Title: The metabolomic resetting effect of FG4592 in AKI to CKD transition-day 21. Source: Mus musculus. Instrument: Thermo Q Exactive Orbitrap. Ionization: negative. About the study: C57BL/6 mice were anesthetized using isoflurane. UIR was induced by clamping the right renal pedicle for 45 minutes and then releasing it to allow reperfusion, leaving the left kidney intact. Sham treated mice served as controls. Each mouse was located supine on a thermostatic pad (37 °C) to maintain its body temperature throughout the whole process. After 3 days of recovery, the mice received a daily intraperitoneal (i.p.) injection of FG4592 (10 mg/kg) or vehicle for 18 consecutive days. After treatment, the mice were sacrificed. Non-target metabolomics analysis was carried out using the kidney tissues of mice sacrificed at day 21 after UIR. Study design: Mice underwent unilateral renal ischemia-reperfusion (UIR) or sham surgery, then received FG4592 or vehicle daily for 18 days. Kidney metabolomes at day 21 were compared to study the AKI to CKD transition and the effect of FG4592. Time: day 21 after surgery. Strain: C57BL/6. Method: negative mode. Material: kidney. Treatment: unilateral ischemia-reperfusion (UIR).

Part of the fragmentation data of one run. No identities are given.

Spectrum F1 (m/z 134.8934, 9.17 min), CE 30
92.0240 | 29.8
99.9243 | 1.6
107.0349 | 1.6
134.8935 | 100.0

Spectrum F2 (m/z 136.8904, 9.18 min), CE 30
65.9967 | 2.3
92.0492 | 2.9
93.0331 | 48.3
93.0442 | 6.4
94.0283 | 2.9
99.9240 | 1.7
108.0438 | 1.9
109.0030 | 12.8
136.8905 | 100.0

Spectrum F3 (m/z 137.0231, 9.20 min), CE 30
65.9968 | 4.7
92.0489 | 3.9
93.0331 | 100.0
93.0441 | 14.1
94.0282 | 10.4
94.0357 | 3.2
109.0029 | 30.2
137.0231 | 39.7

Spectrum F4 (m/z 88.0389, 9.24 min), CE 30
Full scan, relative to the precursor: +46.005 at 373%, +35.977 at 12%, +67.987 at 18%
59.0123 | 14.7
71.0124 | 8.7
72.9916 | 1.6
88.0390 | 100.0

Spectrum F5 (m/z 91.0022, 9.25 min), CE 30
84.9464 | 100.0

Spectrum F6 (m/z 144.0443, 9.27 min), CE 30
74.0231 | 5.2
83.0486 | 5.0
99.9244 | 100.0
100.0390 | 3.5
100.0752 | 7.5
100.9244 | 14.5
101.0594 | 7.2
101.9227 | 8.8
102.0545 | 3.9
115.9196 | 13.1
127.0387 | 5.6
144.0444 | 59.5

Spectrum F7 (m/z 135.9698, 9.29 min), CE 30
65.0128 | 6.6
65.9968 | 3.3
80.9635 | 7.6
92.0240 | 91.4
92.0491 | 12.8
93.0331 | 98.2
99.9244 | 6.3
105.9592 | 3.0
108.0442 | 9.8
109.0030 | 29.4
135.9698 | 100.0

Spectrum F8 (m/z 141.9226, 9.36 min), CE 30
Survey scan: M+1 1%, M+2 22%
99.9244 | 100.0
100.9245 | 8.3
109.9326 | 8.1
141.9226 | 12.4

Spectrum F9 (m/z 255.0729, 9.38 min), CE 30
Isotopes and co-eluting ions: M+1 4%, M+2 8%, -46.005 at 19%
56.8983 | 58.6
64.8871 | 61.2
94.9792 | 100.0

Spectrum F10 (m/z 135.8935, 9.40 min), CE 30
65.0129 | 3.6
80.9636 | 10.5
92.0239 | 100.0
92.0490 | 9.5
93.0272 | 7.5
93.0330 | 43.2
93.0443 | 7.0
99.9241 | 8.9
108.0440 | 6.2
109.0029 | 19.6
135.8936 | 92.4

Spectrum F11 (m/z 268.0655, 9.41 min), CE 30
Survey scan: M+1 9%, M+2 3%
79.9558 | 12.7
131.8704 | 2.0
188.1081 | 8.0
252.0342 | 16.2
268.0658 | 100.0

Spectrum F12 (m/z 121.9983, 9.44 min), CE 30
61.9868 | 15.5
65.9969 | 8.2
66.0333 | 3.0
94.0284 | 100.0
95.0125 | 14.1
121.9990 | 3.7

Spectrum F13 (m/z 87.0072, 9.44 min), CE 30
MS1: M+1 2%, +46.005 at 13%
59.0121 | 11.6
59.9832 | 2.9
59.9955 | 2.3
87.0073 | 100.0

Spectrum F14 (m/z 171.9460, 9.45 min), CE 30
59.0121 | 3.8
74.0229 | 20.3
93.0330 | 5.0
99.9244 | 30.0
111.0799 | 13.8
115.9194 | 73.0
116.9197 | 4.4
127.0380 | 4.2
127.0750 | 4.6
127.1118 | 14.8
128.0697 | 3.8
130.0862 | 41.8
130.9159 | 3.7
134.8640 | 5.4
136.8614 | 5.4
144.0437 | 6.6
154.9464 | 100.0
171.9462 | 80.7

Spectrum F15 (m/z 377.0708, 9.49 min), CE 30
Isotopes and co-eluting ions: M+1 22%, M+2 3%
297.1138 | 100.0
298.1176 | 11.5
377.0707 | 66.1

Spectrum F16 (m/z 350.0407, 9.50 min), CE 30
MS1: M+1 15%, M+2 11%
61.9869 | 100.0
191.0677 | 3.7

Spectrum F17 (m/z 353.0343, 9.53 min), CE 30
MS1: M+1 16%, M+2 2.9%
61.9868 | 10.5
273.0776 | 100.0
274.0819 | 5.9

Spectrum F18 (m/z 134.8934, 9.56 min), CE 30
92.0239 | 20.8
99.9243 | 1.5
107.0348 | 1.1
134.8935 | 100.0

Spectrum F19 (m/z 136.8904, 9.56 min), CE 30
65.9967 | 1.5
80.9634 | 1.5
92.0490 | 1.5
93.0331 | 34.9
93.0443 | 5.1
94.0281 | 1.5
99.9240 | 1.1
108.0439 | 2.0
109.0030 | 12.5
136.8906 | 100.0

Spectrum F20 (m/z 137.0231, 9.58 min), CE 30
65.9967 | 5.0
92.0489 | 4.2
93.0331 | 100.0
93.0440 | 15.4
94.0281 | 11.5
94.0357 | 3.4
99.9242 | 4.8
109.0030 | 34.2
137.0232 | 46.9

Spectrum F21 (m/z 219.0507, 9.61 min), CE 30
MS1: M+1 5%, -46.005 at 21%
69.9635 | 15.6
88.0387 | 100.0
92.0876 | 17.0
110.8511 | 14.9
112.9842 | 38.9
148.8792 | 15.5
153.9057 | 15.9
154.9463 | 31.3
172.9569 | 76.6
173.0458 | 17.0

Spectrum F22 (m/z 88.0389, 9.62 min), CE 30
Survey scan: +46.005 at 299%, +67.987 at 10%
59.0124 | 19.0
60.9912 | 1.2
71.0124 | 11.3
88.0390 | 100.0

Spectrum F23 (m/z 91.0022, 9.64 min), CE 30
90.0080 | 25.8
90.0261 | 100.0
90.9319 | 84.2
91.0275 | 92.6

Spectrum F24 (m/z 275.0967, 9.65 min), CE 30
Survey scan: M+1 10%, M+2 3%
68.9505 | 1.2
75.0076 | 1.1
80.9633 | 7.5
89.0228 | 23.3
90.0261 | 1.5
91.9532 | 1.3
113.1121 | 1.1
116.9267 | 7.2
117.9277 | 1.7
118.9254 | 1.3
123.9293 | 1.2
127.1626 | 1.3
189.9933 | 6.5
205.8694 | 1.4
275.0966 | 100.0

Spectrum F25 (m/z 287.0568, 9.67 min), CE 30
125.0233 | 10.1
154.9465 | 100.0
155.9462 | 6.1
172.9572 | 16.3
243.0659 | 3.6
259.0614 | 12.1
269.0336 | 3.0
287.0575 | 3.7

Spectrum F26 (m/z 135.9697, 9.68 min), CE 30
65.0127 | 2.7
65.9968 | 6.9
80.9636 | 8.9
92.0239 | 79.0
92.0491 | 13.1
93.0331 | 82.0
93.0437 | 10.3
99.9242 | 9.1
108.0441 | 8.2
109.0029 | 23.9
135.9698 | 100.0

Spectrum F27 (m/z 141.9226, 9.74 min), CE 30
99.9244 | 100.0
100.9244 | 7.7
109.9326 | 8.9
141.9227 | 10.9

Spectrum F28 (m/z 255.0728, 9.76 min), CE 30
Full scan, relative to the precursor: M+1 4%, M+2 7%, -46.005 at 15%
56.9229 | 39.0
60.9577 | 41.5
95.0404 | 45.9
98.9111 | 51.7
103.1322 | 47.8
109.9652 | 51.4
209.0672 | 100.0
227.7958 | 57.4

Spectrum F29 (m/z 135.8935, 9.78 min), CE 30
80.9634 | 8.0
92.0240 | 100.0
92.0492 | 12.7
93.0272 | 7.5
93.0330 | 48.7
99.9243 | 6.6
108.0442 | 6.6
109.0029 | 18.4
135.8936 | 94.5

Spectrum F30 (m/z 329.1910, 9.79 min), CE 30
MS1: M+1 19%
53.9731 | 37.0
61.9865 | 100.0
64.0389 | 35.7
90.9315 | 48.4
99.9205 | 39.9
127.1479 | 41.9
146.9236 | 40.1
168.1250 | 38.7
225.7502 | 42.4
229.1439 | 69.2
329.1955 | 79.2

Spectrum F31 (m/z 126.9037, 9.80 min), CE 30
53.0018 | 2.7
55.0173 | 1.5
65.9322 | 1.3
68.9965 | 1.6
82.0282 | 10.9
83.0485 | 6.8
84.0440 | 3.2
85.0278 | 2.3
98.0233 | 4.1
99.0436 | 1.6
117.1296 | 1.5
126.9038 | 100.0

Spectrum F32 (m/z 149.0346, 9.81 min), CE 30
97.9872 | 5.8
106.0033 | 100.0
120.0653 | 5.8
121.0280 | 3.5
121.9983 | 14.2
134.0220 | 6.0
149.0345 | 10.0

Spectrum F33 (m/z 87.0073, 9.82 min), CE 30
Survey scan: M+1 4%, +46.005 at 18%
59.0120 | 13.3
59.9835 | 3.3
87.0074 | 100.0

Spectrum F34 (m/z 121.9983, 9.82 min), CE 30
61.9870 | 11.9
94.0285 | 100.0
94.9792 | 3.0
95.0123 | 14.3
121.9988 | 3.0

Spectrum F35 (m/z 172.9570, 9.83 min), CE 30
59.0120 | 3.1
74.0230 | 3.8
93.0329 | 6.4
99.9239 | 7.3
111.0801 | 14.5
115.9193 | 14.2
116.9192 | 3.6
127.1113 | 7.5
130.0860 | 9.6
131.0893 | 3.1
154.9463 | 100.0
155.9457 | 6.5
172.9578 | 25.4

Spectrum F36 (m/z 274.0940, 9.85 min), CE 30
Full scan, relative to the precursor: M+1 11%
53.0265 | 3.1
89.0230 | 100.0
116.9271 | 31.0
117.9274 | 8.5
118.9253 | 5.1
140.0210 | 3.2
142.0499 | 4.3
177.9023 | 17.7
274.0938 | 65.0

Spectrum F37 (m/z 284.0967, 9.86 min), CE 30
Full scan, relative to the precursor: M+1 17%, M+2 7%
60.9913 | 9.1
63.9609 | 53.3
64.9688 | 27.6
141.0005 | 100.0
152.9667 | 5.1
164.0740 | 43.3
165.9893 | 5.3
198.0588 | 96.5
199.0620 | 5.8
240.1066 | 45.2
270.0539 | 86.9
276.1263 | 6.1
284.0970 | 56.6

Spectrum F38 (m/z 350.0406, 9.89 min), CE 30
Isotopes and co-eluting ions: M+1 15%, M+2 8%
61.9868 | 100.0

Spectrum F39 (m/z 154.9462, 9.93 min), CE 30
57.9739 | 6.5
79.9294 | 5.4
79.9343 | 4.6
84.0437 | 5.7
96.0073 | 11.3
108.0418 | 4.9
110.0596 | 4.7
111.0182 | 28.9
111.0797 | 6.8
114.0544 | 25.4
115.9191 | 12.2
120.0540 | 4.5
124.0393 | 11.6
154.9464 | 100.0

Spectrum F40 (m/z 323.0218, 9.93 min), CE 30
81.0679 | 8.0
137.9674 | 7.2
154.9464 | 100.0
162.7997 | 8.4
172.9570 | 13.6
204.2278 | 8.3
287.0455 | 13.5

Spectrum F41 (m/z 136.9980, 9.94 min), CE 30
65.9967 | 4.3
92.0488 | 5.2
93.0331 | 100.0
93.0441 | 13.9
94.0281 | 9.4
109.0031 | 28.0

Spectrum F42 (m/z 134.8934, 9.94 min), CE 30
92.0239 | 61.6
107.0351 | 2.9
134.8934 | 100.0

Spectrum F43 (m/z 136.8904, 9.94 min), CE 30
65.9968 | 4.1
92.0488 | 5.5
93.0331 | 100.0
93.0441 | 14.4
94.0282 | 4.7
108.0440 | 4.6
109.0030 | 30.2
136.8906 | 84.3

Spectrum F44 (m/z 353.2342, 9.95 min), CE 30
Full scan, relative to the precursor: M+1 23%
61.9870 | 36.9
98.0378 | 3.7
116.9275 | 5.5
169.8582 | 4.5
171.1021 | 8.0
193.1220 | 8.4
209.1176 | 7.7
247.2066 | 9.6
251.1805 | 5.6
273.2213 | 5.2
291.1969 | 35.6
299.2065 | 4.9
309.2081 | 45.3
353.2340 | 100.0

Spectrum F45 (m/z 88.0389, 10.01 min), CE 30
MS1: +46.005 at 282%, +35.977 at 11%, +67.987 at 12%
59.0123 | 16.3
71.0123 | 12.4
88.0389 | 100.0

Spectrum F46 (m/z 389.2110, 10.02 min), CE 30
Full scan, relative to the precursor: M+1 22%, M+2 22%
95.2320 | 4.5
95.4270 | 4.4
134.4834 | 4.3
135.3657 | 5.1
247.6140 | 4.7
309.2083 | 20.9
353.2343 | 100.0
354.2375 | 6.6

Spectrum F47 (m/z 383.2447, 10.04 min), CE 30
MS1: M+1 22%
55.9018 | 5.4
61.9865 | 7.9
62.8922 | 6.3
64.0921 | 5.5
83.0484 | 38.1
117.9779 | 5.8
187.1497 | 21.9
189.1276 | 8.9
205.1595 | 15.4
215.1084 | 44.3
233.1175 | 11.9
256.0613 | 6.8
283.1567 | 12.9
315.1973 | 69.4
333.2090 | 13.2
347.0988 | 6.7
365.2331 | 14.5
383.2460 | 100.0

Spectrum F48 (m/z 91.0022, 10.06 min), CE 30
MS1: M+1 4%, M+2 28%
74.6802 | 100.0
76.8082 | 78.1
78.4810 | 85.7
85.6761 | 97.8

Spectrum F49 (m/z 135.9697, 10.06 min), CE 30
65.0127 | 3.3
80.9635 | 8.5
92.0239 | 94.1
92.0491 | 15.4
93.0331 | 100.0
93.0441 | 13.2
108.0440 | 8.6
109.0030 | 27.9
135.9698 | 91.0

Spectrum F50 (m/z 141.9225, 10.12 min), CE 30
99.9244 | 100.0
100.9245 | 7.5
109.9326 | 7.5
141.9226 | 10.8

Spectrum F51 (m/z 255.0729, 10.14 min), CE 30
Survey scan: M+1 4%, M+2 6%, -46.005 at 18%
94.9789 | 64.2
101.0413 | 25.6
107.0815 | 28.7
144.8719 | 28.2
183.9124 | 29.3
209.0679 | 100.0
211.1124 | 48.8
227.8034 | 24.6
251.0589 | 28.4

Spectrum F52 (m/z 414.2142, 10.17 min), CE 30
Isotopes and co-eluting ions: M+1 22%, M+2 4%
61.9868 | 100.0

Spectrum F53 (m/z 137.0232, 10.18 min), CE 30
65.9967 | 3.6
92.0490 | 4.0
93.0331 | 100.0
93.0442 | 13.6
94.0286 | 8.2
94.0363 | 4.6
108.0203 | 5.9
108.0440 | 3.5
109.0030 | 31.5
137.0231 | 40.6

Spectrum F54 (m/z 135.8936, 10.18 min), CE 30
80.9636 | 5.6
92.0240 | 100.0
92.0489 | 9.2
93.0272 | 7.9
93.0330 | 45.3
99.9242 | 7.6
108.0441 | 8.2
109.0031 | 15.9
135.8935 | 64.2

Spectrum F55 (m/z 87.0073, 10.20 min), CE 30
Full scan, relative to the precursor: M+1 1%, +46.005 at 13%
59.0121 | 14.3
87.0073 | 100.0

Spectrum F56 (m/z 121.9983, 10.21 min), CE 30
61.9869 | 16.4
65.9968 | 7.2
66.0333 | 6.6
94.0283 | 100.0
94.9789 | 6.7
95.0123 | 13.9
95.0317 | 3.0
121.9984 | 7.4

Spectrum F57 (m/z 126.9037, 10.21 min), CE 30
53.0017 | 3.1
55.0286 | 1.9
72.9258 | 1.4
82.0284 | 10.9
83.0119 | 1.8
83.0485 | 9.5
84.0438 | 2.9
85.0280 | 1.7
98.0232 | 6.5
126.9038 | 100.0

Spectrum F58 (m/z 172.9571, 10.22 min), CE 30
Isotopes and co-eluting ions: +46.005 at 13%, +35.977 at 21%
74.0231 | 4.5
93.0328 | 8.7
111.0801 | 13.8
115.9188 | 6.2
127.1113 | 5.9
130.0858 | 7.4
154.9464 | 100.0
155.9456 | 7.7
172.9575 | 27.8

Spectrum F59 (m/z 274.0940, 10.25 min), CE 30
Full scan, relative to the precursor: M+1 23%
71.0120 | 4.9
78.0111 | 3.4
80.9633 | 6.5
89.0230 | 100.0
100.0385 | 4.8
116.9271 | 39.6
117.9269 | 8.6
142.0499 | 4.7
177.9026 | 8.1
198.0475 | 3.4
206.8980 | 4.2
252.0913 | 3.7
274.0935 | 69.8

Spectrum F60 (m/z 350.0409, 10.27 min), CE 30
61.9868 | 100.0
271.2079 | 3.7

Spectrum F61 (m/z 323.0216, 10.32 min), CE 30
57.0724 | 5.7
61.9866 | 6.8
94.9875 | 6.6
119.9453 | 7.3
150.8539 | 6.2
154.9464 | 100.0
172.9573 | 9.5
287.0449 | 36.7

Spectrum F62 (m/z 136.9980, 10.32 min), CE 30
65.9969 | 4.2
80.9636 | 3.5
92.0490 | 4.3
93.0332 | 100.0
94.0284 | 11.3
94.0363 | 4.0
99.9242 | 5.0
108.0203 | 6.2
108.0440 | 3.3
109.0030 | 36.3

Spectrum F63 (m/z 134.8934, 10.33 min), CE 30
92.0240 | 15.7
99.9244 | 1.7
107.0347 | 0.8
134.8935 | 100.0

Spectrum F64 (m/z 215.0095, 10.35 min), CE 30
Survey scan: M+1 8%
59.0122 | 2.2
215.0096 | 100.0

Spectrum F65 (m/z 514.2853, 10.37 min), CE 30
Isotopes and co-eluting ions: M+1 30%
51.0502 | 0.7
55.0653 | 0.7
61.9867 | 1.1
127.1382 | 0.9
129.1467 | 0.9
133.8233 | 0.9
151.0754 | 0.9
347.0083 | 1.1
433.7906 | 1.0
514.2856 | 100.0

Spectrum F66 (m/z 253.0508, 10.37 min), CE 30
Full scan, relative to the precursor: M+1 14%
79.9557 | 1.1
253.0510 | 100.0

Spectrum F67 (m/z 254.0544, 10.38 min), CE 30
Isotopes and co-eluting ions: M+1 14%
253.0511 | 100.0
254.0545 | 30.6

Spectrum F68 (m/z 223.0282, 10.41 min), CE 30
59.0122 | 9.1
101.0229 | 2.0
129.0177 | 1.3
223.0283 | 100.0

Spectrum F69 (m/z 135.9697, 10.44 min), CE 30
65.9969 | 2.5
80.9635 | 7.2
92.0240 | 56.0
92.0489 | 5.9
93.0331 | 62.8
94.0283 | 1.9
99.9241 | 7.7
100.9240 | 1.9
105.9589 | 2.0
108.0441 | 6.1
109.0030 | 26.7
135.9698 | 100.0

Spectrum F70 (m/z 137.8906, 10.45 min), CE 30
65.9969 | 3.8
68.0123 | 3.8
93.0331 | 100.0
94.0283 | 19.9
94.0357 | 13.0
95.0236 | 3.7
99.9240 | 4.0
108.0200 | 9.1
109.0031 | 45.0
111.0074 | 3.6
111.0186 | 3.7
123.0311 | 6.6
137.8906 | 87.7

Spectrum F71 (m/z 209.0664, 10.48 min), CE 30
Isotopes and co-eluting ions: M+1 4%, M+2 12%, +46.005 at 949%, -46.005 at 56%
59.0122 | 2.7
66.0331 | 5.2
76.9685 | 27.3
94.9790 | 25.4
96.9586 | 4.1
102.9552 | 4.0
124.0388 | 3.8
165.9028 | 4.0
179.0180 | 3.6
191.0561 | 41.6
194.0211 | 7.7
209.0668 | 100.0

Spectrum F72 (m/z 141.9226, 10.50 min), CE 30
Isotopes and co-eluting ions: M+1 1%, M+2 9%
99.9244 | 100.0
100.9245 | 8.1
109.9326 | 8.0
141.9227 | 12.2

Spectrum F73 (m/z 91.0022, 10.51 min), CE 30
66.0588 | 100.0

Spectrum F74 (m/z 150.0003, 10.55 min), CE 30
59.0121 | 3.3
71.0120 | 3.4
89.0227 | 4.7
97.9870 | 5.8
106.0033 | 100.0
108.0191 | 5.0
118.8985 | 27.3
121.9983 | 11.7
150.0028 | 13.0
